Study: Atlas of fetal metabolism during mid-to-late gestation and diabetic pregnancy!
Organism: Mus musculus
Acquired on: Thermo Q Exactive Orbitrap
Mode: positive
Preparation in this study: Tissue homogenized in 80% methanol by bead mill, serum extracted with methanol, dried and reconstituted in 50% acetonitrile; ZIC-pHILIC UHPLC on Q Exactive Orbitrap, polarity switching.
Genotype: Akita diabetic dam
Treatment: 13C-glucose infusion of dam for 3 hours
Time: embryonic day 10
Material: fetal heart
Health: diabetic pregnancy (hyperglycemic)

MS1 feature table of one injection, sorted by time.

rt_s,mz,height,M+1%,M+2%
337,111.021,2.3e4,-,-
337,422.183,2.1e4,-,-
337,247.129,2.1e4,-,-
340,210.044,2.2e5,-,-
340,212.087,1.2e5,-,-
340,352.172,8.7e4,-,-
340,282.084,7.1e4,-,-
340,341.175,6.4e4,-,-
340,235.093,5.7e4,-,-
340,216.124,5.2e4,-,-
340,272.090,5.1e4,-,-
340,327.122,4.9e4,-,-
340,292.151,4.7e4,-,-
340,84.082,3.5e4,-,-
340,120.093,3.3e4,-,-
340,171.102,3.0e4,-,-
340,100.040,2.8e4,-,-
340,358.107,2.7e4,-,-
340,172.037,2.7e4,-,-
340,127.051,2.6e4,-,-
340,563.239,2.2e4,-,-
340,207.125,2.1e4,-,-
340,260.113,2.0e4,-,-
340,252.119,1.9e4,-,-
343,188.092,2.0e5,12,16
343,118.083,1.5e5,-,-
343,117.068,1.1e5,-,-
343,155.011,5.5e4,-,-
343,269.136,4.3e4,-,-
343,192.123,3.7e4,-,-
343,240.109,3.7e4,-,-
343,277.086,3.4e4,-,-
343,353.138,3.3e4,-,-
343,286.115,2.7e4,-,-
343,195.088,2.6e4,-,-
343,361.197,2.4e4,-,-
343,119.093,2.1e4,-,-
343,589.221,1.9e4,-,-
343,74.061,1.8e4,-,-
343,103.051,1.6e4,-,-
